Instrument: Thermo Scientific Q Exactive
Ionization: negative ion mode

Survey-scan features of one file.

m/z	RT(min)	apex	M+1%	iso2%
349.119	13.51	5.5e4	-	-
75.029	13.51	4.8e4	-	-
148.906	13.51	4.7e4	-	-
303.055	13.51	4.1e4	-	-
202.026	13.53	1.8e5	-	-
249.016	13.53	1.7e5	-	-
293.016	13.53	1.2e5	18	-
157.050	13.53	4.3e4	-	-
215.837	13.56	2.3e5	-	-
275.056	13.56	9.8e4	-	-
212.834	13.56	6.9e4	-	-
204.032	13.56	5.4e4	-	-
100.040	13.56	4.5e4	-	-
77.015	13.58	2.2e5	-	-
149.944	13.58	9.2e4	-	-
160.025	13.60	1.4e5	-	-
250.981	13.60	1.0e5	-	-
214.039	13.60	7.9e4	-	-
116.035	13.60	7.6e4	-	-
114.019	13.60	6.2e4	-	-
332.111	13.60	5.5e4	-	-
182.009	13.60	5.3e4	-	-
118.010	13.63	4.4e5	4	-
196.994	13.63	2.9e5	-	-
74.004	13.63	1.0e5	-	-
122.025	13.63	5.3e4	-	-
199.055	13.63	5.1e4	-	-
147.030	13.63	5.0e4	-	-
118.092	13.65	3.8e5	-	-
195.088	13.65	3.4e5	-	-
247.990	13.65	1.2e5	-	-
232.979	13.65	9.9e4	-	-
141.070	13.65	8.0e4	-	-
232.924	13.65	6.9e4	-	-
210.931	13.65	5.8e4	-	-
94.030	13.65	4.9e4	-	-
173.957	13.65	4.6e4	-	-
232.014	13.65	4.5e4	-	-
129.055	13.68	3.8e5	-	-
154.947	13.68	2.7e5	-	-
92.975	13.68	2.5e5	-	-
286.102	13.68	8.8e4	-	-
472.207	13.68	5.7e4	-	-
217.976	13.70	2.1e5	-	-
334.177	13.70	1.8e5	20	-
155.976	13.70	1.1e5	-	-
356.171	13.70	7.1e4	-	-
156.028	13.70	6.9e4	-	-
272.108	13.72	3.4e5	-	-
320.047	13.72	2.9e5	-	-
102.056	13.72	1.6e5	-	-
159.023	13.72	8.4e4	-	-
168.028	13.72	6.2e4	-	-
227.065	13.72	5.5e4	-	-
309.068	13.72	5.4e4	-	-
230.039	13.72	5.4e4	-	-
118.009	13.75	2.3e5	-	-
128.035	13.75	2.3e5	-	-
118.091	13.75	1.8e5	-	-
173.986	13.75	1.7e5	-	-
242.097	13.75	1.4e5	-	-
94.972	13.75	1.0e5	-	-
220.063	13.75	9.6e4	-	-
127.051	13.75	9.5e4	-	-
355.978	13.77	6.4e4	-	-
462.114	13.79	1.5e5	20	-
116.921	13.79	1.4e5	-	-
100.933	13.82	1.5e5	-	-
122.024	13.82	6.4e4	-	-
161.994	13.82	6.1e4	-	-
316.116	13.84	1.4e5	-	-
267.057	13.84	5.2e4	-	-
105.032	13.84	4.5e4	-	-
242.080	13.84	4.1e4	-	-
245.075	13.87	4.3e5	-	-
189.013	13.87	4.0e5	-	-
237.953	13.87	3.9e5	10	-
290.119	13.87	2.4e5	-	-
116.968	13.87	1.4e5	-	-
262.024	13.87	8.3e4	-	-
156.998	13.87	7.2e4	-	-
238.949	13.87	6.2e4	-	-
97.931	13.87	5.5e4	-	-
253.042	13.87	4.8e4	-	-
322.175	13.87	4.8e4	-	-
231.060	13.89	3.6e5	-	-
186.038	13.89	3.6e5	-	-
159.970	13.89	1.8e5	-	-
234.958	13.89	1.2e5	-	-
214.048	13.89	1.0e5	-	-
356.977	13.89	8.1e4	-	-
458.191	13.89	8.0e4	-	-
279.000	13.89	7.7e4	-	-
202.003	13.89	7.6e4	-	-
76.012	13.89	6.9e4	-	-
141.960	13.89	6.7e4	-	-
290.894	13.89	6.0e4	-	-
268.041	13.89	5.4e4	-	-
201.906	13.89	5.2e4	-	-
159.992	13.89	5.0e4	-	-
